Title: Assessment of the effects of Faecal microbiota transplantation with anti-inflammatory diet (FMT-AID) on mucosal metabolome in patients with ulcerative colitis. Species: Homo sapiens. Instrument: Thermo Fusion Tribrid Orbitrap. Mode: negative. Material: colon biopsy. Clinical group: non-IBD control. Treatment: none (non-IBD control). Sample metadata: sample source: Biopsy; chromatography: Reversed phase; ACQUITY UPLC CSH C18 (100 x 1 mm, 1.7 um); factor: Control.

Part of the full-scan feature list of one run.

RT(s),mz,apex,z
104,185.0568,9.3e3,-
104,168.9439,9.3e3,-
106,156.8955,5.6e4,-
106,197.9024,3.8e4,-
106,203.7991,3.7e4,-
106,227.8945,2.9e4,-
106,162.8422,2.2e4,-
106,179.8420,2.1e4,-
106,135.0134,2.1e4,-
106,135.0340,2.1e4,-
106,216.8893,2.0e4,-
106,164.8395,1.9e4,-
106,224.8270,1.9e4,-
106,135.0350,1.9e4,-
106,199.8105,1.3e4,-
106,197.8150,1.2e4,-
106,188.9076,1.2e4,-
106,170.8708,1.1e4,-
106,273.8741,1.1e4,-
106,202.8025,1.1e4,-
106,181.9175,9.4e3,-
107,94.9249,1.1e5,-
107,154.8984,8.9e4,-
107,164.8361,3.2e4,-
107,197.8134,2.6e4,-
107,135.0484,2.6e4,-
107,195.8166,2.1e4,-
107,234.9566,2.0e4,-
107,195.8414,1.6e4,-
107,221.8250,1.4e4,-
107,231.8538,1.2e4,-
107,241.7935,1.1e4,-
107,272.0076,1.0e4,-
107,296.9995,1.0e4,-
107,222.8860,9.6e3,-
107,199.8366,9.1e3,-
107,172.8679,8.0e3,-
109,162.8390,1.1e5,-
109,154.9187,9.5e4,-
109,215.8685,9.4e4,-
109,136.0282,7.0e4,-
109,286.9254,6.6e4,-
109,217.8656,5.9e4,-
109,288.9225,5.5e4,-
109,181.0367,5.0e4,-
109,250.9487,4.1e4,-
109,192.9900,4.0e4,-
109,92.0253,3.8e4,-
109,127.8701,3.1e4,-
109,230.1035,2.0e4,-
109,290.9196,1.8e4,-
109,144.8696,1.6e4,-
109,146.8667,1.6e4,-
109,150.8866,1.5e4,-
109,152.8836,1.4e4,-
109,213.8529,1.3e4,-
109,254.9810,1.3e4,-
109,159.8600,1.3e4,-
109,194.9870,1.3e4,-
109,312.9193,1.2e4,-
109,388.0833,1.1e4,-
109,121.9439,1.0e4,-
109,158.8927,9.7e3,-
109,312.9395,9.3e3,-
109,180.8596,8.8e3,-
111,160.8420,1.1e5,-
111,264.0741,5.7e4,-
111,125.8731,4.7e4,-
111,135.0138,2.9e4,-
111,156.9158,2.8e4,-
111,252.9458,2.5e4,-
111,174.8872,2.5e4,-
111,135.0494,2.2e4,-
111,310.0969,2.1e4,-
111,96.9220,2.0e4,-
111,197.8406,1.7e4,-
111,210.0173,1.6e4,-
111,219.0446,1.5e4,-
111,260.9775,1.4e4,-
111,346.0733,1.2e4,-
111,199.8735,1.2e4,-
111,206.8402,1.1e4,-
111,212.8774,1.1e4,-
111,176.8842,9.7e3,-
111,137.8989,9.6e3,-
111,199.7734,9.5e3,-
113,164.9273,1.2e5,-
113,90.9938,3.6e4,-
113,135.9019,3.0e4,-
113,177.8448,2.7e4,-
113,197.7765,1.9e4,-
113,128.0189,1.8e4,-
113,195.7803,1.6e4,-
113,173.0931,1.4e4,-
113,122.8941,1.3e4,-
113,279.7674,1.3e4,-
113,376.1018,7.0e3,-
113,201.8706,6.7e3,-
114,164.0119,6.5e4,-
114,226.0123,4.8e4,-
114,166.9243,4.1e4,-
114,247.9646,2.8e4,-
114,166.0090,2.8e4,-
114,173.5396,2.4e4,-
114,257.0782,1.6e4,-
114,439.6843,1.4e4,-
114,262.9292,1.4e4,-
114,189.8709,1.3e4,-
114,129.0323,1.2e4,-
114,165.8440,1.2e4,-
114,249.9615,1.1e4,-
114,223.8221,9.9e3,-
114,351.0619,9.3e3,-
116,225.8974,8.6e4,-
116,288.1203,5.3e4,-
116,104.9537,4.3e4,-
116,247.9848,3.4e4,-
116,163.8469,3.4e4,-
116,203.8444,3.0e4,-
116,252.9003,1.9e4,-
116,247.9943,1.6e4,-
116,211.8308,1.4e4,-
116,199.8995,1.4e4,-
116,201.0518,1.3e4,-
116,309.9554,9.7e3,-
116,158.8467,9.3e3,-
116,218.0204,8.9e3,-
116,213.0130,8.9e3,-
118,102.9567,1.0e5,-
118,196.0228,6.6e4,-
118,161.8498,3.8e4,-
118,91.0132,2.9e4,-
118,257.9934,2.6e4,-
118,221.8518,2.5e4,-
118,179.8421,2.0e4,-
118,254.8973,1.4e4,-
118,272.9581,1.4e4,-
118,408.0684,1.3e4,-
118,136.8938,7.1e3,-
120,219.8455,4.9e4,-
120,265.8511,4.0e4,-
120,221.8425,3.3e4,-
120,253.8269,2.8e4,-
120,256.8220,2.7e4,-
120,258.8191,2.7e4,-
120,267.8482,2.6e4,-
120,223.8489,2.5e4,-
120,315.8334,2.0e4,-
120,229.8743,1.8e4,-
120,275.8799,1.6e4,-
120,210.9819,1.5e4,-
120,181.8373,1.3e4,-
120,232.9148,1.2e4,-
120,377.9561,1.2e4,-
120,114.0559,8.7e3,-
120,176.9006,8.4e3,-
122,208.9848,4.9e4,-
122,203.0187,3.2e4,-
122,403.9041,2.4e4,-
122,405.9011,2.4e4,-
122,279.8581,2.3e4,-
122,277.8611,2.2e4,-
122,367.9274,2.0e4,-
122,261.8134,1.7e4,-
122,369.9244,1.5e4,-
122,317.8306,1.5e4,-
122,364.0822,1.4e4,-
122,271.0063,1.2e4,-
122,211.0493,1.1e4,-
122,301.0211,9.9e3,-
122,241.8922,9.3e3,-
123,292.9261,2.3e4,-
123,271.0574,2.0e4,-
123,151.0047,2.0e4,-
123,290.9290,2.0e4,-
123,316.9432,1.0e4,-
123,163.8973,9.5e3,-
123,74.0246,8.9e3,-
123,218.0671,8.5e3,-
123,116.9145,7.8e3,-
125,214.9882,1.2e5,-
125,136.8916,6.8e4,-
125,216.9853,3.4e4,-
125,151.0465,2.5e4,-
125,196.8852,2.2e4,-
125,135.8946,2.1e4,-
125,221.0780,1.9e4,-
125,174.9779,1.7e4,-
125,264.9812,1.5e4,-
125,172.9623,1.4e4,-
125,188.9999,7.9e3,-
125,192.0232,7.3e3,-
127,242.0072,8.5e4,-
127,151.0398,1.9e4,-
127,360.0993,1.7e4,-
127,175.0724,1.4e4,-
127,212.9808,1.2e4,-
127,227.9606,1.1e4,-
127,363.1073,8.5e3,-
127,214.9962,7.4e3,-
127,312.0162,6.5e3,-
129,144.0301,3.4e4,-
129,247.0937,3.2e4,-
129,290.0883,2.8e4,-
129,145.0142,2.8e4,-
129,318.9997,2.7e4,-
129,161.0091,2.0e4,-
129,216.9446,1.2e4,-
129,402.0111,1.1e4,-
129,234.9531,1.0e4,-
129,243.1100,1.0e4,-
129,326.9812,9.9e3,-
129,322.9887,9.5e3,-
129,211.1089,8.8e3,-
129,155.0349,7.7e3,-
130,73.0293,6.9e4,-
130,182.9911,5.7e4,-
130,185.0067,4.0e4,-
130,236.9688,2.3e4,-
130,244.9617,1.8e4,-
130,206.9888,1.3e4,-
130,360.0768,1.2e4,-
130,250.9787,1.1e4,-
130,201.9969,8.6e3,-
130,176.0023,8.1e3,-
132,184.9857,8.5e4,-
132,188.0564,6.0e4,-
132,151.0291,4.9e4,-
132,71.0137,4.8e4,-
132,269.0529,4.1e4,-
132,291.0349,2.3e4,-
132,267.0373,1.7e4,-
132,175.0611,1.6e4,-
132,200.9718,1.6e4,-
132,251.9517,9.7e3,-
132,200.0411,8.8e3,-
132,151.0324,8.6e3,-
132,448.0864,8.5e3,-
132,151.0082,7.9e3,-
132,261.9419,7.8e3,-
132,123.9463,6.9e3,-
134,351.1127,1.0e5,-
134,151.0059,3.0e4,-
134,289.0193,2.2e4,-
134,290.9441,1.6e4,-
134,242.1763,9.1e3,-
134,233.9469,9.0e3,-
134,480.0676,7.7e3,-
134,95.0249,7.0e3,-
136,152.0231,1.2e5,-
136,250.9515,9.8e4,-
136,270.9757,9.8e4,-
136,325.0415,8.6e4,-
136,280.9842,7.6e4,-
136,249.0031,7.3e4,-
136,248.9937,5.5e4,-
136,108.0202,4.8e4,-
136,280.0689,4.0e4,-
136,287.0012,3.5e4,-
136,236.0039,3.3e4,-
136,270.9851,2.8e4,-
136,348.9717,1.7e4,-
136,150.0182,1.5e4,-
136,313.9593,1.5e4,-
136,263.0400,1.1e4,-
136,296.9567,1.0e4,-
136,298.9569,9.3e3,-
136,366.0822,9.3e3,-
136,312.0951,7.8e3,-
136,151.2304,7.2e3,-
136,312.9491,7.0e3,-
138,151.0471,4.2e4,-
138,302.0509,1.6e4,-
138,151.0309,1.5e4,-
138,427.0434,9.5e3,-
138,338.9631,9.4e3,-
138,422.0696,9.1e3,-
138,275.0886,8.4e3,-
138,191.0561,7.4e3,-
138,194.9243,7.0e3,-
139,89.0338,2.4e4,-
139,204.0336,1.8e4,-
139,322.1145,1.1e4,-
139,300.0407,1.0e4,-
139,101.9408,8.5e3,-
139,449.0262,7.7e3,-
141,359.0734,7.5e4,-
141,418.0971,3.6e4,-
141,289.0565,1.8e4,-
141,404.1312,1.0e4,-
141,332.0988,7.0e3,-
141,368.9790,6.7e3,-
143,448.0770,3.4e4,-
143,147.0662,3.0e4,-
143,197.0317,2.2e4,-
143,244.0464,2.0e4,-
143,456.0839,1.7e4,-
143,300.0256,1.3e4,-
143,181.9376,1.0e4,-
143,196.0615,9.8e3,-
143,399.0795,8.8e3,-
145,383.1226,4.6e4,1
145,316.0414,3.7e4,-
145,148.0073,3.3e4,-
145,352.1137,1.5e4,-
145,100.0402,1.4e4,-
145,324.9892,1.3e4,-
145,300.0161,1.2e4,-
145,166.0146,1.2e4,-
145,175.0248,1.1e4,-
145,327.9971,9.7e3,-
145,384.0291,8.6e3,-
145,154.9961,8.0e3,-
146,392.0770,4.3e4,1
146,310.0247,3.7e4,-
146,378.0121,1.3e4,-
146,250.0005,1.2e4,-
146,523.0531,1.2e4,-
146,260.0453,1.2e4,-
146,462.0403,9.9e3,-
146,231.0987,8.0e3,-
146,139.0035,7.0e3,-
146,280.0137,6.3e3,-
148,198.0384,4.7e4,-
148,173.5396,3.8e4,-
148,342.9875,2.4e4,-
148,289.0147,2.0e4,-
148,243.0214,1.9e4,-
148,330.0610,1.6e4,-
148,260.0089,1.4e4,-
148,305.9998,9.5e3,-
148,116.9313,6.8e3,-
148,229.9763,5.8e3,-
150,88.0402,8.6e4,-
150,289.0603,3.2e4,-
150,424.1363,2.4e4,-
150,90.9960,2.1e4,-
152,289.0584,5.2e4,-
152,307.0554,2.9e4,-
152,349.0890,2.4e4,-
152,363.0117,1.9e4,-
152,302.0455,1.4e4,-
152,317.0628,1.4e4,-
152,306.1181,1.0e4,-
152,243.0502,1.0e4,-
152,306.0717,9.3e3,-
152,280.0364,8.2e3,-
152,309.1094,8.2e3,-
153,244.0595,4.1e4,-
153,110.0246,3.9e4,-
153,333.0578,3.9e4,-
153,290.0652,3.9e4,-
153,385.9692,2.2e4,-
153,333.0321,2.2e4,-
153,594.1794,2.0e4,-
153,487.1320,1.6e4,-
153,72.2667,1.3e4,-
153,359.0038,1.3e4,-
153,259.0573,1.1e4,-
153,419.0259,1.0e4,-
153,393.9412,1.0e4,-
153,301.0209,9.8e3,-
153,590.1257,9.1e3,-
153,72.2674,7.6e3,-
153,438.0827,7.6e3,-
153,536.2101,7.3e3,-
153,212.0565,6.6e3,-
155,379.0373,9.4e4,1
155,387.9848,9.2e4,1
155,331.0785,7.2e4,1
155,473.0739,5.8e4,1
155,200.0565,4.4e4,-
155,388.0999,3.0e4,-
155,458.1183,2.2e4,-
155,540.0436,2.1e4,-
155,373.0203,2.0e4,-
155,140.0352,1.9e4,-
155,306.0685,1.7e4,-
155,231.0201,1.5e4,-
155,289.0829,1.5e4,-
155,430.9993,1.3e4,-
155,243.0740,1.2e4,-
155,275.0521,1.2e4,-
155,335.0734,1.2e4,-
155,327.0239,1.2e4,-
155,541.0613,1.2e4,-
155,162.0488,9.5e3,-
155,359.0315,9.5e3,-
155,441.0078,9.4e3,-
155,409.0268,8.8e3,-
155,405.1155,7.8e3,-
157,173.5383,4.4e4,-
157,191.9463,2.7e4,-
157,412.0611,2.0e4,-
157,90.9951,1.5e4,-
157,362.0017,1.3e4,-
157,377.9560,9.1e3,-
157,369.0083,8.4e3,-
157,289.0509,6.9e3,-
159,275.0100,6.3e4,-
